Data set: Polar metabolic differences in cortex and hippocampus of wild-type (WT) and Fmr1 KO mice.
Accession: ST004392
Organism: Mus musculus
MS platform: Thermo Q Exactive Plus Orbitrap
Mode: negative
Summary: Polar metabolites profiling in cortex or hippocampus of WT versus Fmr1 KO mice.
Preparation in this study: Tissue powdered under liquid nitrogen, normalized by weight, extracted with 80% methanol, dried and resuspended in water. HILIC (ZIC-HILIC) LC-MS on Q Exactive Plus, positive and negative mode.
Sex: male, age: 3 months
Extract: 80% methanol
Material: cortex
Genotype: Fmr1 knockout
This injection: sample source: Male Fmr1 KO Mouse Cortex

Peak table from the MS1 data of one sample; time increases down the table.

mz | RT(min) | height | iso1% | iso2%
317.028 | 9.36 | 8.5e4 | - | -
464.048 | 9.36 | 7.4e4 | - | -
450.102 | 9.36 | 3.4e4 | - | -
243.027 | 9.38 | 2.4e5 | - | -
85.028 | 9.38 | 2.1e5 | - | -
258.038 | 9.38 | 1.7e5 | 10 | -
310.010 | 9.38 | 6.6e4 | - | -
554.124 | 9.38 | 3.2e4 | - | -
331.992 | 9.39 | 6.1e4 | - | -
99.007 | 9.41 | 3.0e5 | - | -
233.078 | 9.41 | 1.6e5 | - | -
303.013 | 9.41 | 1.2e5 | - | -
369.022 | 9.41 | 4.1e4 | - | -
260.089 | 9.41 | 7.9e4 | - | -
445.123 | 9.41 | 3.6e4 | - | -
242.078 | 9.41 | 3.6e4 | - | -
217.989 | 9.43 | 1.2e5 | - | -
173.008 | 9.43 | 8.3e4 | - | -
306.989 | 9.43 | 4.6e4 | - | -
156.066 | 9.43 | 3.8e4 | - | -
420.965 | 9.44 | 3.2e4 | - | -
377.013 | 9.46 | 7.7e4 | - | -
229.083 | 9.46 | 7.6e4 | - | -
83.012 | 9.46 | 6.7e4 | - | -
171.040 | 9.46 | 5.9e4 | - | -
276.128 | 9.46 | 5.1e4 | - | -
308.924 | 9.46 | 4.7e4 | - | -
208.018 | 9.46 | 4.4e4 | - | -
119.034 | 9.46 | 3.5e4 | - | -
122.024 | 9.46 | 3.1e4 | - | -
379.029 | 9.46 | 2.6e5 | 10 | -
517.038 | 9.46 | 1.7e5 | 21 | -
326.935 | 9.46 | 9.0e4 | - | -
257.114 | 9.46 | 6.5e4 | - | -
400.990 | 9.46 | 4.7e4 | - | -
421.039 | 9.48 | 2.0e5 | 14 | -
111.008 | 9.48 | 1.7e5 | - | -
140.005 | 9.48 | 1.0e5 | - | -
488.059 | 9.48 | 1.0e5 | - | -
161.993 | 9.48 | 7.1e4 | - | -
369.000 | 9.48 | 5.4e4 | - | -
279.945 | 9.48 | 4.3e4 | - | -
123.055 | 9.48 | 3.7e4 | - | -
396.115 | 9.48 | 3.3e4 | - | -
407.028 | 9.48 | 3.2e4 | - | -
133.991 | 9.48 | 3.2e4 | - | -
421.006 | 9.48 | 1.2e5 | - | -
349.045 | 9.48 | 7.4e4 | - | -
259.971 | 9.50 | 1.7e5 | - | -
297.956 | 9.50 | 8.6e4 | - | -
429.021 | 9.50 | 8.0e4 | 12 | -
228.028 | 9.50 | 8.0e4 | - | -
370.031 | 9.50 | 5.4e4 | - | -
140.018 | 9.50 | 4.2e4 | - | -
186.114 | 9.50 | 3.8e4 | - | -
364.945 | 9.50 | 3.6e4 | - | -
253.050 | 9.51 | 2.8e5 | 8 | -
459.031 | 9.51 | 2.1e5 | 18 | -
439.050 | 9.51 | 8.8e4 | - | -
425.038 | 9.51 | 4.2e4 | - | -
259.013 | 9.51 | 4.1e4 | - | -
165.040 | 9.53 | 1.5e5 | - | -
231.027 | 9.53 | 6.6e4 | - | -
577.060 | 9.53 | 6.6e4 | 17 | -
437.034 | 9.53 | 4.6e4 | - | -
269.091 | 9.53 | 4.2e4 | - | -
239.016 | 9.53 | 4.2e4 | - | -
130.040 | 9.53 | 3.5e4 | - | -
447.036 | 9.53 | 3.4e4 | - | -
357.948 | 9.53 | 8.3e4 | - | -
230.015 | 9.55 | 2.8e5 | - | -
96.965 | 9.55 | 1.4e5 | - | -
173.015 | 9.55 | 1.1e5 | - | -
96.958 | 9.55 | 5.5e4 | - | -
715.982 | 9.55 | 5.5e4 | - | -
145.013 | 9.55 | 5.3e4 | - | -
145.086 | 9.55 | 4.8e4 | - | -
409.043 | 9.55 | 4.2e4 | - | -
201.051 | 9.55 | 3.7e4 | - | -
199.097 | 9.55 | 3.6e4 | - | -
427.054 | 9.55 | 3.3e4 | - | -
388.065 | 9.55 | 3.3e4 | - | -
386.956 | 9.55 | 3.2e4 | - | -
124.039 | 9.55 | 3.1e4 | - | -
229.000 | 9.55 | 3.1e4 | - | -
240.018 | 9.56 | 3.3e5 | 6 | -
618.004 | 9.56 | 3.8e4 | - | -
489.042 | 9.56 | 3.8e4 | - | -
325.078 | 9.56 | 3.1e4 | - | -
138.979 | 9.58 | 1.4e5 | - | -
288.997 | 9.58 | 8.8e4 | - | -
307.007 | 9.58 | 8.2e4 | - | -
500.931 | 9.58 | 7.9e4 | - | -
115.039 | 9.58 | 7.5e4 | - | -
141.008 | 9.58 | 7.2e4 | - | -
377.922 | 9.58 | 7.2e4 | - | -
96.999 | 9.58 | 5.8e4 | - | -
234.913 | 9.58 | 4.8e4 | - | -
229.023 | 9.58 | 3.4e4 | - | -
463.114 | 9.58 | 3.6e4 | - | -
476.985 | 9.58 | 3.1e4 | - | -
209.030 | 9.60 | 2.9e5 | - | -
142.015 | 9.60 | 1.3e5 | - | -
140.005 | 9.60 | 1.1e5 | - | -
231.016 | 9.60 | 8.4e4 | - | -
152.926 | 9.60 | 6.9e4 | - | -
91.039 | 9.60 | 4.7e4 | - | -
813.958 | 9.60 | 4.7e4 | - | -
406.048 | 9.60 | 3.5e4 | - | -
334.975 | 9.60 | 3.3e4 | - | -
78.955 | 9.62 | 2.2e5 | - | -
298.024 | 9.62 | 8.3e4 | - | -
574.962 | 9.62 | 6.7e4 | - | -
122.032 | 9.62 | 3.8e4 | - | -
96.959 | 9.65 | 1.6e5 | - | -
176.927 | 9.65 | 1.4e5 | - | -
78.950 | 9.65 | 1.1e5 | - | -
314.880 | 9.65 | 8.5e4 | - | -
126.055 | 9.65 | 3.3e4 | - | -
250.145 | 9.65 | 3.3e4 | - | -
246.073 | 9.65 | 4.4e4 | - | -
130.086 | 9.67 | 3.4e5 | - | -
335.966 | 9.67 | 1.1e5 | - | -
136.948 | 9.67 | 1.0e5 | - | -
231.135 | 9.67 | 1.0e5 | - | -
78.935 | 9.67 | 1.0e5 | - | -
433.943 | 9.67 | 9.5e4 | - | -
350.935 | 9.67 | 9.4e4 | - | -
143.070 | 9.67 | 8.2e4 | - | -
531.920 | 9.67 | 7.4e4 | - | -
672.939 | 9.67 | 7.3e4 | - | -
78.950 | 9.67 | 5.1e4 | - | -
240.038 | 9.67 | 5.0e4 | - | -
146.081 | 9.67 | 4.7e4 | - | -
175.115 | 9.67 | 4.4e4 | - | -
424.966 | 9.67 | 4.3e4 | - | -
173.117 | 9.67 | 3.9e4 | - | -
227.032 | 9.67 | 3.6e4 | - | -
176.859 | 9.67 | 3.4e4 | - | -
457.889 | 9.68 | 2.8e5 | 9 | 3
359.911 | 9.68 | 6.8e4 | - | -
479.870 | 9.68 | 4.8e4 | - | -
179.988 | 9.70 | 1.2e5 | - | -
127.075 | 9.70 | 6.7e4 | - | -
294.928 | 9.70 | 4.9e4 | - | -
276.084 | 9.70 | 4.7e4 | - | -
324.049 | 9.70 | 3.9e4 | - | -
194.858 | 9.70 | 3.7e4 | - | -
444.033 | 9.70 | 3.3e4 | - | -
555.865 | 9.70 | 6.9e4 | - | -
178.939 | 9.72 | 3.3e5 | - | -
420.022 | 9.72 | 2.2e5 | 16 | 4
448.912 | 9.72 | 1.5e5 | 11 | -
323.048 | 9.72 | 1.0e5 | - | -
217.056 | 9.72 | 8.1e4 | - | -
164.071 | 9.72 | 7.6e4 | - | -
404.053 | 9.72 | 5.3e4 | - | -
367.065 | 9.72 | 5.0e4 | - | -
192.022 | 9.72 | 4.6e4 | - | -
163.024 | 9.72 | 3.2e4 | - | -
71.012 | 9.74 | 2.6e5 | - | -
390.901 | 9.74 | 2.6e5 | - | -
266.088 | 9.74 | 1.5e5 | - | -
398.886 | 9.74 | 9.8e4 | - | -
488.878 | 9.74 | 8.5e4 | - | -
364.065 | 9.74 | 7.3e4 | 12 | -
232.902 | 9.74 | 5.8e4 | - | -
474.813 | 9.74 | 5.0e4 | - | -
153.091 | 9.74 | 4.9e4 | - | -
210.007 | 9.74 | 4.5e4 | - | -
319.036 | 9.74 | 4.0e4 | - | -
198.917 | 9.77 | 1.9e5 | - | -
133.007 | 9.77 | 1.7e5 | - | -
83.024 | 9.77 | 9.2e4 | - | -
261.038 | 9.77 | 6.2e4 | - | -
308.058 | 9.77 | 6.0e4 | - | -
110.035 | 9.77 | 5.3e4 | - | -
137.939 | 9.77 | 4.0e4 | - | -
586.855 | 9.77 | 3.7e4 | - | -
316.869 | 9.79 | 3.3e5 | - | -
298.859 | 9.79 | 1.3e5 | - | -
96.978 | 9.79 | 9.6e4 | - | -
412.870 | 9.79 | 8.1e4 | 15 | -
78.965 | 9.79 | 8.0e4 | - | -
634.746 | 9.79 | 7.3e4 | - | -
330.880 | 9.79 | 6.9e4 | - | -
103.002 | 9.79 | 6.5e4 | - | -
195.950 | 9.79 | 5.9e4 | - | -
380.945 | 9.79 | 5.3e4 | - | -
132.962 | 9.79 | 5.1e4 | - | -
388.891 | 9.79 | 4.9e4 | - | -
381.084 | 9.79 | 3.6e4 | - | -
543.030 | 9.79 | 3.6e4 | - | -
232.893 | 9.79 | 3.5e4 | - | -
78.960 | 9.82 | 1.7e5 | - | -
412.883 | 9.82 | 1.3e5 | - | -
118.950 | 9.82 | 1.1e5 | - | -
554.779 | 9.82 | 6.6e4 | 10 | 29
224.033 | 9.82 | 6.4e4 | - | -
732.723 | 9.82 | 5.0e4 | - | -
